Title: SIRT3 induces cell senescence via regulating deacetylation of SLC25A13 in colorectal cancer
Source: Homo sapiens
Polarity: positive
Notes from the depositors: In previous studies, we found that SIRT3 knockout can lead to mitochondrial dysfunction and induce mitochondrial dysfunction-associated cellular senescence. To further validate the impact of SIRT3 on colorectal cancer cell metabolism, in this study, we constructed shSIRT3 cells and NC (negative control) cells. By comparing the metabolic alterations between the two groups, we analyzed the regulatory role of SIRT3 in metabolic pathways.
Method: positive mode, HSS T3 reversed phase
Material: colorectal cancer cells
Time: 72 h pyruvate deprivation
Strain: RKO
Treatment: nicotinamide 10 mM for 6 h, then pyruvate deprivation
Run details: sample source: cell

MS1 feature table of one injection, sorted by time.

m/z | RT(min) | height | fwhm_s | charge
167.092 | 1.44 | 1.1e6 | 3 | -
289.039 | 1.44 | 1.1e6 | 3 | -
222.034 | 1.44 | 1.0e6 | 5 | -
283.031 | 1.44 | 9.1e5 | 3 | -
603.020 | 1.44 | 8.4e5 | 3 | -
386.045 | 1.45 | 3.5e6 | 3 | -
731.989 | 1.45 | 2.7e6 | 3 | -
789.947 | 1.45 | 1.2e6 | 3 | -
158.117 | 1.45 | 9.1e5 | 4 | -
200.974 | 1.47 | 4.1e6 | 4 | -
258.932 | 1.47 | 2.6e6 | 4 | -
101.003 | 1.47 | 2.6e6 | 9 | -
216.922 | 1.47 | 2.2e6 | 8 | -
208.890 | 1.47 | 1.9e6 | 14 | -
146.165 | 1.47 | 1.8e6 | 12 | -
320.932 | 1.47 | 1.1e6 | 4 | -
148.935 | 1.47 | 9.7e5 | 12 | -
298.950 | 1.47 | 9.2e5 | 4 | -
324.806 | 1.47 | 7.8e5 | 9 | -
194.966 | 1.47 | 5.7e5 | 3 | -
384.762 | 1.47 | 4.8e5 | 5 | -
140.037 | 1.47 | 4.7e5 | 10 | -
206.893 | 1.48 | 3.0e6 | 10 | -
340.801 | 1.48 | 1.7e6 | 18 | -
338.804 | 1.48 | 1.5e6 | 19 | -
223.033 | 1.48 | 1.4e6 | 4 | -
81.017 | 1.48 | 1.1e6 | 7 | -
316.890 | 1.48 | 1.0e6 | 3 | -
330.752 | 1.48 | 9.5e5 | 9 | -
218.919 | 1.48 | 8.2e5 | 9 | -
400.756 | 1.48 | 6.9e5 | 10 | -
260.929 | 1.48 | 6.9e5 | 3 | -
322.809 | 1.48 | 6.5e5 | 6 | -
382.765 | 1.48 | 6.4e5 | 7 | -
201.051 | 1.48 | 6.2e5 | 3 | -
506.624 | 1.48 | 6.2e5 | 8 | -
326.803 | 1.48 | 4.8e5 | 7 | -
264.851 | 1.48 | 4.5e5 | 6 | -
266.848 | 1.48 | 4.2e5 | 8 | -
564.582 | 1.48 | 4.1e5 | 7 | -
150.932 | 1.48 | 4.0e5 | 6 | -
434.804 | 1.48 | 3.8e5 | 3 | -
162.049 | 1.49 | 4.6e6 | 4 | -
258.816 | 1.49 | 3.9e6 | 10 | -
314.778 | 1.49 | 3.7e6 | 10 | -
280.846 | 1.49 | 2.8e6 | 15 | -
372.736 | 1.49 | 2.5e6 | 10 | -
316.775 | 1.49 | 2.3e6 | 10 | -
312.781 | 1.49 | 2.3e6 | 10 | -
430.694 | 1.49 | 2.2e6 | 12 | -
374.733 | 1.49 | 2.1e6 | 10 | -
272.793 | 1.49 | 1.8e6 | 11 | -
220.008 | 1.49 | 1.8e6 | 3 | -
370.739 | 1.49 | 1.4e6 | 12 | -
98.919 | 1.49 | 1.1e6 | 11 | -
434.688 | 1.49 | 1.1e6 | 9 | -
488.653 | 1.49 | 1.0e6 | 10 | -
260.813 | 1.49 | 1.0e6 | 12 | -
428.697 | 1.49 | 9.6e5 | 8 | -
202.179 | 1.49 | 9.5e5 | 5 | -
548.608 | 1.49 | 9.3e5 | 8 | -
282.007 | 1.49 | 9.1e5 | 3 | -
446.668 | 1.49 | 8.3e5 | 7 | -
550.605 | 1.49 | 7.5e5 | 9 | -
241.153 | 1.49 | 7.2e5 | 6 | -
211.068 | 1.49 | 7.2e5 | 6 | -
608.563 | 1.49 | 7.1e5 | 7 | -
332.749 | 1.49 | 6.9e5 | 10 | -
782.438 | 1.49 | 6.7e5 | 7 | -
222.867 | 1.49 | 6.7e5 | 6 | -
572.635 | 1.49 | 6.7e5 | 10 | -
436.733 | 1.49 | 6.6e5 | 12 | -
354.778 | 1.49 | 5.8e5 | 11 | -
156.041 | 1.49 | 5.7e5 | 3 | -
504.627 | 1.49 | 5.6e5 | 8 | -
224.864 | 1.49 | 5.6e5 | 11 | -
112.896 | 1.49 | 5.4e5 | 14 | -
298.817 | 1.49 | 4.9e5 | 14 | -
780.440 | 1.49 | 4.8e5 | 6 | -
450.663 | 1.49 | 4.3e5 | 9 | -
664.524 | 1.49 | 4.2e5 | 8 | -
156.877 | 1.49 | 3.8e5 | 12 | -
784.434 | 1.49 | 3.5e5 | 7 | -
140.903 | 1.51 | 3.9e6 | 14 | -
222.887 | 1.51 | 3.4e6 | 17 | -
701.083 | 1.51 | 3.3e6 | 6 | 1
196.864 | 1.51 | 3.1e6 | 11 | -
432.691 | 1.51 | 2.1e6 | 10 | -
723.065 | 1.51 | 1.9e6 | 6 | 1
126.054 | 1.51 | 1.3e6 | 5 | -
492.647 | 1.51 | 9.8e5 | 9 | -
458.715 | 1.51 | 9.8e5 | 10 | -
388.710 | 1.51 | 9.7e5 | 9 | -
433.006 | 1.51 | 9.6e5 | 6 | -
318.772 | 1.51 | 8.9e5 | 10 | -
454.721 | 1.51 | 8.6e5 | 11 | -
606.566 | 1.51 | 7.8e5 | 9 | -
448.665 | 1.51 | 7.7e5 | 7 | -
781.023 | 1.51 | 7.5e5 | 7 | -
821.041 | 1.51 | 6.6e5 | 6 | -
546.611 | 1.51 | 6.2e5 | 9 | -
328.755 | 1.51 | 6.0e5 | 9 | -
777.078 | 1.51 | 5.9e5 | 6 | -
484.114 | 1.51 | 5.5e5 | 5 | -
373.027 | 1.51 | 5.2e5 | 6 | -
332.796 | 1.51 | 4.8e5 | 9 | -
838.981 | 1.51 | 4.8e5 | 6 | -
508.621 | 1.51 | 4.6e5 | 6 | -
576.628 | 1.51 | 4.5e5 | 10 | -
552.602 | 1.51 | 4.1e5 | 7 | -
622.540 | 1.51 | 4.0e5 | 6 | -
412.736 | 1.51 | 3.7e5 | 9 | -
191.076 | 1.51 | 3.4e5 | 12 | -
308.080 | 1.52 | 5.5e6 | 6 | 2
156.076 | 1.52 | 4.1e6 | 10 | -
147.112 | 1.52 | 1.8e6 | 13 | -
110.071 | 1.52 | 1.0e6 | 10 | -
396.762 | 1.52 | 8.9e5 | 12 | -
390.707 | 1.52 | 8.7e5 | 10 | -
342.798 | 1.52 | 5.5e5 | 12 | -
403.005 | 1.52 | 4.9e5 | 6 | -
356.775 | 1.52 | 4.5e5 | 12 | -
392.704 | 1.52 | 3.9e5 | 8 | -
532.647 | 1.52 | 3.5e5 | 5 | -
198.861 | 1.54 | 3.2e6 | 11 | -
192.031 | 1.54 | 1.5e6 | 4 | -
490.650 | 1.54 | 1.4e6 | 9 | -
200.858 | 1.54 | 1.1e6 | 10 | -
799.059 | 1.54 | 1.0e6 | 8 | -
402.006 | 1.54 | 9.5e5 | 8 | -
376.730 | 1.54 | 9.3e5 | 10 | -
514.676 | 1.54 | 8.6e5 | 10 | -
516.673 | 1.54 | 6.6e5 | 11 | -
843.022 | 1.54 | 6.0e5 | 6 | -
574.631 | 1.54 | 5.8e5 | 10 | -
386.713 | 1.54 | 4.6e5 | 8 | -
414.733 | 1.54 | 4.6e5 | 10 | -
334.793 | 1.54 | 4.1e5 | 21 | -
233.112 | 1.54 | 3.6e5 | 5 | -
208.981 | 1.55 | 3.0e6 | 9 | -
230.963 | 1.55 | 1.9e6 | 10 | -
282.843 | 1.55 | 1.8e6 | 20 | -
456.718 | 1.55 | 1.4e6 | 12 | -
252.945 | 1.55 | 1.1e6 | 10 | -
376.778 | 1.55 | 1.0e6 | 12 | -
434.736 | 1.55 | 8.6e5 | 13 | -
432.739 | 1.55 | 6.0e5 | 10 | -
274.838 | 1.55 | 6.0e5 | 13 | -
212.838 | 1.55 | 6.0e5 | 10 | -
182.041 | 1.55 | 5.7e5 | 4 | -
472.692 | 1.55 | 5.4e5 | 10 | -
422.015 | 1.55 | 5.3e5 | 9 | -
214.835 | 1.55 | 5.2e5 | 8 | -
604.569 | 1.55 | 4.7e5 | 10 | -
217.046 | 1.55 | 4.4e5 | 11 | -
632.589 | 1.55 | 4.3e5 | 10 | -
169.094 | 1.55 | 3.8e5 | 16 | -
436.685 | 1.55 | 3.7e5 | 7 | -
301.139 | 1.55 | 3.5e5 | 8 | -
203.052 | 1.57 | 4.3e6 | 16 | 1
316.822 | 1.57 | 1.2e6 | 20 | -
133.060 | 1.57 | 7.3e5 | 15 | -
310.903 | 1.57 | 5.5e5 | 7 | -
512.679 | 1.57 | 4.5e5 | 10 | -
630.593 | 1.57 | 4.3e5 | 6 | -
460.759 | 1.57 | 4.2e5 | 10 | -
458.762 | 1.57 | 3.8e5 | 12 | -
332.067 | 1.57 | 3.6e5 | 21 | -
374.781 | 1.58 | 7.3e5 | 18 | -
296.064 | 1.58 | 7.1e5 | 10 | -
431.993 | 1.58 | 6.5e5 | 10 | -
207.971 | 1.58 | 5.7e5 | 13 | -
378.775 | 1.58 | 4.5e5 | 13 | -
276.835 | 1.58 | 4.2e5 | 11 | -
352.053 | 1.60 | 2.9e6 | 17 | 1
180.903 | 1.60 | 2.7e6 | 17 | -
374.034 | 1.60 | 1.9e6 | 11 | -
155.042 | 1.60 | 8.4e5 | 14 | -
128.031 | 1.60 | 6.4e5 | 16 | -
185.989 | 1.60 | 6.4e5 | 16 | -
219.025 | 1.60 | 4.6e5 | 12 | -
203.222 | 1.60 | 4.5e5 | 30 | -
185.031 | 1.60 | 4.3e5 | 12 | -
438.777 | 1.60 | 4.2e5 | 13 | -
260.026 | 1.60 | 4.2e5 | 20 | -
280.091 | 1.61 | 2.5e6 | 18 | 1
134.044 | 1.61 | 1.3e6 | 21 | -
178.008 | 1.61 | 7.6e5 | 17 | -
450.029 | 1.61 | 6.2e5 | 24 | -
177.024 | 1.61 | 5.9e5 | 15 | -
148.003 | 1.61 | 5.4e5 | 16 | -
518.718 | 1.61 | 5.0e5 | 11 | -
346.045 | 1.61 | 4.9e5 | 11 | -
202.903 | 1.61 | 3.6e5 | 14 | -
178.058 | 1.61 | 3.6e5 | 12 | -
402.801 | 1.61 | 3.6e5 | 12 | -
516.721 | 1.61 | 3.5e5 | 11 | -
150.013 | 1.63 | 8.5e5 | 15 | -
238.044 | 1.63 | 7.4e5 | 20 | -
169.985 | 1.63 | 5.9e5 | 13 | -
382.027 | 1.63 | 5.5e5 | 15 | -
344.842 | 1.63 | 5.2e5 | 11 | -
322.861 | 1.63 | 4.7e5 | 22 | -
436.781 | 1.63 | 4.3e5 | 13 | -
378.822 | 1.63 | 4.3e5 | 15 | -
336.838 | 1.63 | 3.8e5 | 11 | -
391.922 | 1.63 | 3.8e5 | 11 | -
311.981 | 1.64 | 1.1e6 | 13 | -
164.008 | 1.64 | 8.8e5 | 16 | -
333.963 | 1.64 | 8.3e5 | 13 | -
216.062 | 1.64 | 6.5e5 | 22 | -
143.987 | 1.64 | 4.3e5 | 17 | -
121.069 | 1.64 | 3.8e5 | 24 | -
496.736 | 1.64 | 3.8e5 | 15 | -
320.864 | 1.65 | 1.7e6 | 15 | -
360.045 | 1.65 | 1.1e6 | 15 | -
472.012 | 1.65 | 6.2e5 | 19 | -
315.079 | 1.65 | 6.1e5 | 18 | -
172.976 | 1.65 | 6.1e5 | 14 | -
493.994 | 1.65 | 5.7e5 | 12 | -
283.987 | 1.65 | 4.7e5 | 13 | -
124.937 | 1.67 | 4.5e5 | 23 | -
431.940 | 1.67 | 3.6e5 | 11 | -
262.905 | 1.68 | 5.2e6 | 14 | -
278.879 | 1.68 | 7.5e5 | 17 | -
404.845 | 1.68 | 6.4e5 | 15 | -
212.952 | 1.68 | 4.4e5 | 14 | -
382.864 | 1.70 | 1.6e6 | 15 | -
290.000 | 1.70 | 6.9e5 | 11 | -
190.971 | 1.70 | 6.5e5 | 17 | -
240.924 | 1.71 | 1.2e6 | 14 | -
402.976 | 1.71 | 5.5e5 | 17 | -
261.036 | 1.73 | 4.7e5 | 25 | -
168.989 | 1.73 | 4.5e5 | 13 | -
335.010 | 1.73 | 3.6e5 | 19 | -
100.988 | 1.74 | 5.6e5 | 19 | -
424.957 | 1.74 | 5.4e5 | 13 | -
502.822 | 1.74 | 5.4e5 | 9 | -
360.881 | 1.74 | 3.8e5 | 12 | -
124.039 | 1.75 | 1.6e6 | 29 | -
132.081 | 1.75 | 3.7e5 | 5 | -
409.958 | 1.75 | 3.4e5 | 9 | -
113.023 | 1.77 | 7.9e5 | 25 | -
116.994 | 1.77 | 5.5e5 | 19 | -
187.107 | 1.78 | 5.1e5 | 6 | -
196.960 | 1.78 | 4.7e5 | 16 | -
263.145 | 1.80 | 1.0e6 | 8 | -
119.085 | 1.80 | 5.5e5 | 23 | -
283.125 | 1.81 | 9.4e5 | 14 | -
320.932 | 1.81 | 6.8e5 | 7 | -
222.096 | 1.81 | 3.5e5 | 23 | -
132.072 | 1.81 | 3.4e5 | 8 | -
178.992 | 1.83 | 4.7e6 | 7 | -
200.974 | 1.83 | 1.1e6 | 8 | -
298.950 | 1.83 | 1.0e6 | 7 | -
267.118 | 1.83 | 4.7e5 | 10 | -
324.057 | 1.84 | 3.1e6 | 6 | 1
346.038 | 1.84 | 1.5e6 | 6 | -
254.974 | 1.84 | 1.0e6 | 17 | -
310.111 | 1.84 | 9.9e5 | 26 | -
338.063 | 1.84 | 8.3e5 | 19 | -
328.110 | 1.84 | 4.9e5 | 7 | -
186.999 | 1.86 | 1.1e6 | 27 | -
306.128 | 1.86 | 8.9e5 | 6 | -
140.994 | 1.86 | 5.3e5 | 22 | -
243.025 | 1.86 | 4.5e5 | 24 | -
369.248 | 1.86 | 4.0e5 | 13 | -
455.020 | 1.86 | 3.4e5 | 4 | -
335.062 | 1.87 | 4.1e6 | 6 | 1
234.997 | 1.87 | 4.6e5 | 7 | -
357.044 | 1.87 | 3.8e5 | 5 | -
118.081 | 1.89 | 5.0e5 | 11 | -
192.974 | 1.89 | 4.2e5 | 15 | -
190.012 | 1.90 | 3.1e6 | 42 | 1
249.107 | 1.90 | 2.4e6 | 5 | -
135.002 | 1.90 | 1.9e6 | 18 | -
124.039 | 1.90 | 1.7e6 | 8 | -
271.088 | 1.90 | 5.7e5 | 6 | -
341.002 | 1.92 | 4.6e5 | 24 | -
133.031 | 1.93 | 3.4e6 | 3 | -
269.134 | 1.93 | 4.2e5 | 8 | -
204.008 | 1.93 | 3.9e5 | 11 | -
378.113 | 1.93 | 3.4e5 | 9 | -
255.096 | 1.95 | 3.8e6 | 6 | 1
188.034 | 1.95 | 3.1e6 | 14 | -
150.055 | 1.95 | 8.0e5 | 7 | -
210.016 | 1.95 | 6.9e5 | 10 | -
362.983 | 1.95 | 4.8e5 | 19 | -
279.111 | 1.95 | 4.5e5 | 8 | -
229.117 | 1.95 | 4.2e5 | 6 | -
245.112 | 1.96 | 7.4e5 | 4 | -
112.039 | 1.96 | 6.8e5 | 42 | -
152.070 | 1.96 | 5.6e5 | 35 | -
148.039 | 1.96 | 4.5e5 | 9 | -
115.039 | 1.97 | 3.0e6 | 249 | 1
124.039 | 1.97 | 1.7e6 | 4 | -
109.028 | 1.97 | 9.7e5 | 85 | -
162.075 | 1.99 | 4.2e6 | 6 | 1
103.039 | 1.99 | 3.2e6 | 80 | -
101.003 | 1.99 | 2.1e6 | 7 | -
194.021 | 1.99 | 6.4e5 | 17 | -
194.047 | 1.99 | 4.5e5 | 11 | -
413.085 | 2.00 | 8.5e5 | 24 | -
274.091 | 2.00 | 3.5e5 | 26 | -
191.048 | 2.02 | 2.1e6 | 7 | -
113.059 | 2.03 | 8.4e5 | 15 | -
652.049 | 2.03 | 5.4e5 | 14 | -
150.051 | 2.03 | 3.4e5 | 10 | -
150.077 | 2.05 | 2.3e6 | 5 | -
217.067 | 2.05 | 2.1e6 | 9 | -
141.065 | 2.05 | 2.0e6 | 5 | -
124.039 | 2.05 | 1.7e6 | 6 | -
192.032 | 2.05 | 8.9e5 | 7 | -
277.102 | 2.05 | 8.6e5 | 4 | -
173.091 | 2.05 | 8.5e5 | 7 | -
130.602 | 2.05 | 4.6e5 | 4 | -
246.107 | 2.05 | 4.1e5 | 6 | -
148.096 | 2.05 | 4.1e5 | 17 | -
260.196 | 2.05 | 3.7e5 | 4 | -
153.059 | 2.06 | 4.7e6 | 5 | -
160.132 | 2.06 | 2.0e6 | 7 | -
181.107 | 2.06 | 4.1e5 | 4 | -
331.957 | 2.06 | 3.7e5 | 14 | -
167.092 | 2.08 | 2.6e6 | 6 | -
110.060 | 2.08 | 1.9e6 | 76 | -
103.112 | 2.08 | 4.1e5 | 25 | -
231.096 | 2.08 | 4.1e5 | 3 | -
145.122 | 2.08 | 3.7e5 | 40 | -
99.044 | 2.09 | 2.5e6 | 44 | -
233.112 | 2.09 | 1.3e6 | 4 | -
88.039 | 2.09 | 7.4e5 | 71 | -
219.096 | 2.09 | 6.8e5 | 8 | -
190.963 | 2.09 | 6.8e5 | 10 | -
130.097 | 2.09 | 4.4e5 | 4 | -
139.075 | 2.09 | 4.4e5 | 43 | -
85.029 | 2.10 | 3.5e6 | 59 | -
90.948 | 2.10 | 2.1e6 | 20 | -
91.057 | 2.10 | 8.8e5 | 68 | -
112.039 | 2.10 | 7.8e5 | 9 | -
146.052 | 2.10 | 7.5e5 | 242 | -
174.990 | 2.10 | 6.6e5 | 12 | -
339.083 | 2.10 | 5.5e5 | 24 | -
160.060 | 2.10 | 5.4e5 | 7 | -
369.005 | 2.10 | 3.7e5 | 10 | -
192.086 | 2.10 | 3.5e5 | 4 | -
146.092 | 2.12 | 1.7e6 | 5 | -
219.133 | 2.12 | 1.4e6 | 4 | -
246.144 | 2.12 | 9.0e5 | 4 | -
201.051 | 2.12 | 6.0e5 | 9 | -
223.033 | 2.12 | 6.0e5 | 12 | -
193.001 | 2.12 | 5.3e5 | 15 | -
287.109 | 2.13 | 3.1e6 | 5 | -
126.055 | 2.13 | 2.1e6 | 39 | -
113.021 | 2.13 | 1.7e6 | 9 | -
150.051 | 2.13 | 9.8e5 | 7 | -
146.080 | 2.13 | 9.0e5 | 32 | -
164.091 | 2.13 | 6.5e5 | 7 | -
111.055 | 2.13 | 5.9e5 | 102 | -
137.059 | 2.13 | 5.8e5 | 60 | -
161.960 | 2.13 | 5.3e5 | 15 | -
159.064 | 2.13 | 3.9e5 | 56 | -
413.587 | 2.13 | 3.6e5 | 17 | -
233.981 | 2.15 | 2.9e6 | 10 | -
124.039 | 2.15 | 1.7e6 | 4 | -
152.049 | 2.15 | 1.7e6 | 8 | -
251.991 | 2.15 | 9.1e5 | 10 | -
346.007 | 2.15 | 8.1e5 | 7 | -
279.986 | 2.15 | 8.0e5 | 10 | -
205.986 | 2.15 | 5.8e5 | 14 | -
151.976 | 2.15 | 5.5e5 | 11 | -
126.091 | 2.15 | 3.9e5 | 45 | -
172.060 | 2.15 | 3.7e5 | 20 | -
152.046 | 2.15 | 3.6e5 | 16 | -
90.055 | 2.16 | 4.5e6 | 5 | -
189.122 | 2.16 | 3.1e6 | 8 | 1
143.033 | 2.16 | 3.0e6 | 35 | -
207.965 | 2.16 | 2.1e6 | 13 | -
129.054 | 2.16 | 1.4e6 | 48 | -
158.080 | 2.16 | 1.1e6 | 409 | -
301.982 | 2.16 | 8.6e5 | 12 | -
186.086 | 2.16 | 8.5e5 | 7 | -
308.063 | 2.16 | 8.3e5 | 9 | -
179.971 | 2.16 | 6.7e5 | 10 | -
189.955 | 2.16 | 4.3e5 | 17 | -
166.086 | 2.16 | 4.0e5 | 64 | -
123.080 | 2.16 | 3.8e5 | 21 | -
113.023 | 2.18 | 9.8e5 | 26 | -
230.981 | 2.18 | 5.0e5 | 19 | -
196.020 | 2.18 | 4.9e5 | 13 | -
105.000 | 2.18 | 4.3e5 | 10 | -
317.101 | 2.19 | 1.3e6 | 12 | -
341.060 | 2.19 | 8.2e5 | 15 | -
175.035 | 2.19 | 4.6e5 | 14 | -
304.101 | 2.19 | 4.0e5 | 6 | -
153.040 | 2.21 | 3.0e6 | 9 | -
395.140 | 2.21 | 2.1e6 | 8 | -
135.030 | 2.21 | 2.0e6 | 7 | -
110.035 | 2.21 | 1.0e6 | 8 | -
365.111 | 2.21 | 9.6e5 | 8 | -
128.045 | 2.21 | 6.2e5 | 15 | -
